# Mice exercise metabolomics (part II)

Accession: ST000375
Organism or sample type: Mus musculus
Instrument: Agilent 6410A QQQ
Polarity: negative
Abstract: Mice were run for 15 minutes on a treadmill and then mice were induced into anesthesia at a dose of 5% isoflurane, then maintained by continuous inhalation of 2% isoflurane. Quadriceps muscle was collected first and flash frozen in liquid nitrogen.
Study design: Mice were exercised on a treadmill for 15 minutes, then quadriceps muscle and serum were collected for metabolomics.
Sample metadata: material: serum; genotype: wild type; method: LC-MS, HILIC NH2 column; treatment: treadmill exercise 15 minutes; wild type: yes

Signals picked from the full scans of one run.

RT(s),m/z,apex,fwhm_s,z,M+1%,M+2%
1845,332.919,9.0e2,43,-,-,-
1846,274.055,1.2e3,43,-,-,-
1847,271.088,9.3e2,45,-,-,-
1847,214.918,8.9e2,11,-,-,-
1848,211.937,8.1e2,25,-,-,-
1849,157.127,3.3e3,229,-,-,-
1849,134.897,2.2e3,35,-,-,-
1850,173.961,9.3e2,40,-,-,-
1850,314.908,8.4e2,40,-,-,-
1851,287.916,1.3e3,28,-,-,-
1852,234.009,9.1e2,9,-,-,-
1853,325.024,2.0e3,61,-,-,-
1853,417.076,1.7e3,210,-,-,-
1854,248.046,1.7e3,21,-,-,-
1855,235.183,9.6e2,11,-,-,-
1856,171.140,1.5e3,17,-,-,-
1856,241.219,1.2e3,30,-,-,-
1857,208.075,1.8e3,41,-,-,-
1858,193.057,2.0e3,39,-,-,-
1858,263.057,1.4e3,78,-,-,-
1858,209.071,1.1e3,23,-,-,-
1859,234.925,1.7e3,33,-,-,-
1860,644.963,8.7e2,59,-,-,-
1860,130.998,8.6e2,21,-,-,-
1860,241.224,8.2e2,10,-,-,-
1862,256.240,1.4e3,48,-,-,-
1862,136.938,9.7e2,9,-,-,-
1863,234.928,1.4e3,10,-,-,-
1864,199.811,9.0e2,16,-,-,-
1864,195.038,8.8e2,12,-,-,-
1865,199.174,9.6e2,20,-,-,-
1866,292.895,9.4e2,42,-,-,-
1867,285.106,2.5e3,14,-,-,-
1867,345.095,1.0e3,25,-,-,-
1868,256.241,1.2e3,11,-,-,-
1869,258.924,2.7e3,77,-,-,-
1869,250.983,8.4e2,42,-,-,-
1871,195.814,1.7e3,137,-,-,-
1872,283.267,3.1e3,64,-,-,-
1873,196.906,9.1e2,12,-,-,-
1876,314.906,1.0e3,7,-,-,-
1877,194.909,2.4e3,18,-,-,-
1878,121.034,8.2e2,37,-,-,-
1879,234.926,1.7e3,16,-,-,-
1879,272.885,1.1e3,11,-,-,-
1879,341.035,8.1e2,28,-,-,-
1881,143.109,1.7e3,13,-,-,-
1881,280.990,8.9e2,13,-,-,-
1881,160.845,8.7e2,90,-,-,-
1881,284.272,8.1e2,39,-,-,-
1882,261.060,3.4e3,205,1,19,-
1882,287.914,1.2e3,43,-,-,-
1882,364.891,9.2e2,25,-,-,-
1883,115.079,1.7e3,88,-,-,-
1884,271.088,8.3e2,32,-,-,-
1886,285.103,2.8e3,53,-,-,-
1886,143.112,1.5e3,16,-,-,-
1886,195.035,9.1e2,5,-,-,-
1887,209.939,1.1e3,4,-,-,-
1888,694.960,8.8e2,216,-,-,-
1889,256.240,1.7e3,30,-,-,-
1889,265.150,1.5e3,56,-,-,-
1889,417.080,1.5e3,12,-,-,-
1889,130.997,8.1e2,13,-,-,-
1890,235.184,1.2e3,57,-,-,-
1892,345.091,1.2e3,49,-,-,-
1892,136.940,1.1e3,31,-,-,-
1893,157.126,2.8e3,52,-,-,-
1893,209.069,1.2e3,27,-,-,-
1894,248.049,1.5e3,10,-,-,-
1894,227.206,1.1e3,15,-,-,-
1894,199.173,1.1e3,31,-,-,-
1894,326.033,9.0e2,19,-,-,-
1897,176.048,2.5e3,30,-,-,-
1897,234.925,1.6e3,23,-,-,-
1897,234.006,9.8e2,68,-,-,-
1898,271.163,8.5e2,5,-,-,-
1899,330.922,1.5e3,76,-,-,-
1899,336.898,1.4e3,8,-,-,-
1899,327.024,8.2e2,8,-,-,-
1900,208.075,1.9e3,15,-,-,-
1900,312.910,1.6e3,31,-,-,-
1900,330.974,9.6e2,8,-,-,-
1900,262.067,8.5e2,18,-,-,-
1901,194.909,2.5e3,36,-,-,-
1901,325.023,1.6e3,57,-,-,-
1901,256.238,1.2e3,30,-,-,-
1902,339.037,1.4e3,196,-,-,-
1902,124.011,1.1e3,71,-,-,-
1903,134.897,2.1e3,52,-,-,-
1903,364.892,9.0e2,26,-,-,-
1904,177.044,1.3e3,48,-,-,-
1906,227.202,8.9e2,13,-,-,-
1907,143.109,1.8e3,32,-,-,-
1907,174.958,9.9e2,37,-,-,-
1907,130.995,9.3e2,26,-,-,-
1908,314.909,8.4e2,30,-,-,-
1909,154.949,2.9e3,31,-,-,-
1909,230.988,9.6e2,29,-,-,-
1909,180.990,9.5e2,20,-,-,-
1909,694.959,8.4e2,26,-,-,-
1910,199.807,1.1e3,87,-,-,-
1910,329.096,8.7e2,72,-,-,-
1911,283.266,3.3e3,30,-,-,-
1911,209.937,1.3e3,20,-,-,-
1912,193.058,1.6e3,16,-,-,-
1913,274.054,2.0e3,30,-,-,-
1913,171.142,1.8e3,108,-,-,-
1913,199.810,8.9e2,7,-,-,-
1913,331.104,8.4e2,8,-,-,-
1914,193.055,2.0e3,32,-,-,-
1914,287.911,1.2e3,8,-,-,-
1914,272.888,1.1e3,12,-,-,-
1915,248.046,1.6e3,65,-,-,-
1915,326.029,8.9e2,8,-,-,-
1917,136.938,1.2e3,32,-,-,-
1917,265.155,9.4e2,7,-,-,-
1917,739.003,8.5e2,10,-,-,-
1917,284.273,8.4e2,7,-,-,-
1919,287.916,1.1e3,8,-,-,-
1920,59.017,1.2e3,58,-,-,-
1920,209.072,9.0e2,11,-,-,-
1921,316.069,1.1e3,27,-,-,-
1921,121.031,1.1e3,32,-,-,-
1922,958.972,2.2e3,39,-,-,-
1922,144.069,8.2e2,8,-,-,-
1924,271.166,8.8e2,10,-,-,-
1925,288.918,2.7e3,6,-,-,-
1925,336.907,1.5e3,6,-,-,-
1925,233.933,1.4e3,6,-,-,-
1925,195.820,1.1e3,6,-,-,-
1925,59.022,8.3e2,6,-,-,-
1926,194.915,1.8e3,6,-,-,-
1926,248.052,1.6e3,6,-,-,-
1926,227.209,1.2e3,6,-,-,-
1926,329.101,8.4e2,5,-,-,-
1926,136.945,8.4e2,6,-,-,-
1929,197.817,1.4e3,6,-,-,-
1929,417.079,1.4e3,17,-,-,-
1929,263.065,1.3e3,6,-,-,-
1929,330.929,1.1e3,6,-,-,-
1929,287.922,1.0e3,6,-,-,-
1933,234.925,1.4e3,46,-,-,-
1935,232.999,9.2e2,6,-,-,-
1935,199.808,8.4e2,18,-,-,-
1936,195.815,1.6e3,9,-,-,-
1936,263.058,1.4e3,9,-,-,-
1937,227.206,1.1e3,5,-,-,-
1937,256.240,1.1e3,11,-,-,-
1937,124.010,9.3e2,23,-,-,-
1937,725.491,9.1e2,21,-,-,-
1939,312.910,1.7e3,60,-,-,-
1939,345.090,1.2e3,13,-,-,-
1939,209.070,9.5e2,12,-,-,-
1939,250.043,8.9e2,22,-,-,-
1940,285.106,2.6e3,7,-,-,-
1940,233.927,1.7e3,75,-,-,-
1941,258.923,2.3e3,18,-,-,-
1942,157.125,2.7e3,22,-,-,-
1942,327.022,9.6e2,20,-,-,-
1943,272.885,1.1e3,23,-,-,-
1943,174.959,9.7e2,43,-,-,-
1944,208.075,1.8e3,37,-,-,-
1944,230.989,9.9e2,15,-,-,-
1945,417.074,1.8e3,63,1,30,-
1946,285.103,3.6e3,103,-,-,-
1946,283.266,3.2e3,20,-,-,-
1949,256.238,1.4e3,20,-,-,-
1949,241.219,9.8e2,9,-,-,-
1949,180.994,9.7e2,16,-,-,-
1950,330.922,1.4e3,42,-,-,-
1950,265.151,1.1e3,27,-,-,-
1951,274.054,1.5e3,39,-,-,-
1951,364.891,1.0e3,43,-,-,-
1951,121.033,8.4e2,55,-,-,-
1952,345.093,1.0e3,23,-,-,-
1952,262.062,8.7e2,18,-,-,-
1953,288.910,2.9e3,30,-,-,-
1953,208.072,1.6e3,10,-,-,-
1953,330.082,9.3e2,24,-,-,-
1954,280.988,9.8e2,24,-,-,-
1954,341.036,8.3e2,46,-,-,-
1955,157.127,2.9e3,11,-,-,-
1955,227.204,1.3e3,38,-,-,-
1956,177.045,1.1e3,40,-,-,-
1957,336.901,1.3e3,75,-,-,-
1957,287.915,9.8e2,26,-,-,-
1957,326.031,9.2e2,35,-,-,-
1957,276.051,8.7e2,19,-,-,-
1958,115.079,1.6e3,116,-,-,-
1959,194.909,1.9e3,81,-,-,-
1959,199.172,1.1e3,57,-,-,-
1962,209.937,1.4e3,61,-,-,-
1963,271.089,9.1e2,19,-,-,-
1963,287.917,8.2e2,8,-,-,-
1964,272.888,9.3e2,7,-,-,-
1965,176.050,2.3e3,9,-,-,-
1965,136.941,1.1e3,12,-,-,-
1966,209.071,1.1e3,32,-,-,-
1967,256.241,1.2e3,21,-,-,-
1967,241.221,8.5e2,51,-,-,-
1968,199.808,1.1e3,42,-,-,-
1969,274.057,1.4e3,12,-,-,-
1969,250.043,8.7e2,28,-,-,-
1969,141.022,8.3e2,17,-,-,-
1971,271.159,9.4e2,54,-,-,-
1972,339.036,1.5e3,43,-,-,-
1972,272.889,8.1e2,12,-,-,-
1973,143.110,1.9e3,114,-,-,-
1973,233.929,1.3e3,9,-,-,-
1973,209.067,1.1e3,18,-,-,-
1974,157.125,2.6e3,21,1,17,-
1975,284.272,8.5e2,19,-,-,-
1976,248.045,2.0e3,39,-,-,-
1976,325.022,1.9e3,68,-,-,-
1976,174.956,9.8e2,21,-,-,-
1977,129.094,1.0e3,53,-,-,-
1978,193.057,2.1e3,67,-,-,-
1979,725.500,8.7e2,22,-,-,-
1980,233.045,8.1e2,10,-,-,-
1982,248.046,1.8e3,69,-,-,-
1982,143.108,1.6e3,7,-,-,-
1983,171.141,2.0e3,96,-,-,-
1983,287.914,1.0e3,56,-,-,-
1983,265.149,1.0e3,21,-,-,-
1984,329.094,9.5e2,8,-,-,-
1985,263.057,1.6e3,63,-,-,-
1985,141.019,8.2e2,33,-,-,-
1986,177.042,1.0e3,17,-,-,-
1987,256.239,1.7e3,88,-,-,-
1988,258.923,2.3e3,50,1,23,21
1989,180.991,9.1e2,26,-,-,-
1991,154.949,2.9e3,159,-,-,-
1991,345.090,1.3e3,32,-,-,-
1991,331.106,9.0e2,10,-,-,-
1992,234.925,1.7e3,64,-,-,-
1993,364.890,8.4e2,21,-,-,-
1994,250.042,8.2e2,23,-,-,-
1994,130.997,8.0e2,17,-,-,-
1996,209.070,1.1e3,27,-,-,-
1996,230.989,1.1e3,18,-,-,-
1996,330.085,8.0e2,49,-,-,-
1997,129.096,1.0e3,5,-,-,-
1997,199.806,9.9e2,15,-,-,-
1997,233.001,8.7e2,7,-,-,-
1998,271.162,9.3e2,7,-,-,-
1998,174.961,9.1e2,9,-,-,-
2000,176.048,2.8e3,110,-,-,-
2000,339.037,1.7e3,47,-,-,-
2001,327.022,1.1e3,25,-,-,-
2003,345.091,1.4e3,25,-,-,-
2005,234.007,8.5e2,10,-,-,-
2006,274.055,2.0e3,74,-,-,-
2006,330.921,1.3e3,25,1,33,-
2007,230.990,1.2e3,8,-,-,-
2008,263.060,1.4e3,7,-,-,-
2008,195.035,8.1e2,10,-,-,-
2010,235.184,1.3e3,83,-,-,-
2011,271.087,9.6e2,60,-,-,-
2013,280.989,8.2e2,14,-,-,-
2014,271.160,8.1e2,12,-,-,-
2015,265.151,1.1e3,54,-,-,-
2016,364.891,8.7e2,67,-,-,-
2019,177.046,9.4e2,9,-,-,-
2022,284.271,8.3e2,27,-,-,-
2023,124.009,1.1e3,46,-,-,-
2023,314.907,9.6e2,29,-,-,-
2024,121.032,1.1e3,14,-,-,-
2024,129.094,1.1e3,21,-,-,-
2024,180.993,9.5e2,32,-,-,-
2026,329.094,8.9e2,44,-,-,-
2028,336.902,1.2e3,17,-,-,-
2029,258.924,2.4e3,62,-,-,-
2029,327.023,8.7e2,18,-,-,-
2030,417.075,1.8e3,72,-,-,-
2031,193.056,2.5e3,55,-,-,-
2031,195.037,8.1e2,22,-,-,-
2032,134.897,1.7e3,100,-,-,-
2032,316.066,8.8e2,34,-,-,-
2034,177.042,1.2e3,16,-,-,-
2036,230.986,9.5e2,4,-,-,-
2037,312.911,1.6e3,11,1,32,-
2037,141.020,1.1e3,19,-,-,-
2038,209.938,1.2e3,17,-,-,-
2039,261.059,3.7e3,110,-,-,-
2040,345.091,1.4e3,16,-,-,-
2041,208.074,1.9e3,84,-,-,-
2041,230.989,1.0e3,46,-,-,-
2041,241.220,1.0e3,23,-,-,-
2042,129.097,9.0e2,10,-,-,-
2043,199.171,9.5e2,62,-,-,-
2045,272.887,8.6e2,42,-,-,-
2046,326.030,1.0e3,22,-,-,-
2046,199.175,8.3e2,8,-,-,-
2049,265.149,1.1e3,17,-,-,-
2051,208.073,2.0e3,24,-,-,-
2051,314.909,8.1e2,28,-,-,-
2053,194.906,1.6e3,9,-,-,-
2053,199.805,1.1e3,21,-,-,-
2058,134.896,1.9e3,24,-,-,-
2058,287.911,8.7e2,5,-,-,-
2060,234.926,1.5e3,8,-,-,-
2060,141.018,1.0e3,20,-,-,-
2060,329.093,8.6e2,24,-,-,-
2060,331.106,8.5e2,27,-,-,-
2063,327.025,9.3e2,8,-,-,-
2064,285.102,3.2e3,19,-,-,-
2065,336.903,1.0e3,8,-,-,-
2065,272.883,8.2e2,20,-,-,-
2066,284.268,9.4e2,51,-,-,-
2066,288.066,8.4e2,13,-,-,-
2068,241.218,9.3e2,17,-,-,-
2069,177.043,1.1e3,36,-,-,-
2070,180.993,9.5e2,23,-,-,-
2071,214.918,8.4e2,22,-,-,-
2072,330.925,1.3e3,8,-,-,-
2072,130.994,1.0e3,92,-,-,-
2072,314.910,8.4e2,11,-,-,-
2073,208.075,1.6e3,7,-,-,-
2077,209.070,1.1e3,64,-,-,-
2078,287.915,1.0e3,23,-,-,-
2078,329.099,9.5e2,8,-,-,-
2079,325.020,1.5e3,15,-,-,-
2080,208.073,2.0e3,22,-,-,-
2084,141.019,8.4e2,22,-,-,-
2087,233.926,1.6e3,13,-,-,-
2089,235.182,1.1e3,11,-,-,-
2089,121.030,9.3e2,16,-,-,-
2090,287.912,1.0e3,12,-,-,-
2091,341.038,8.8e2,11,-,-,-
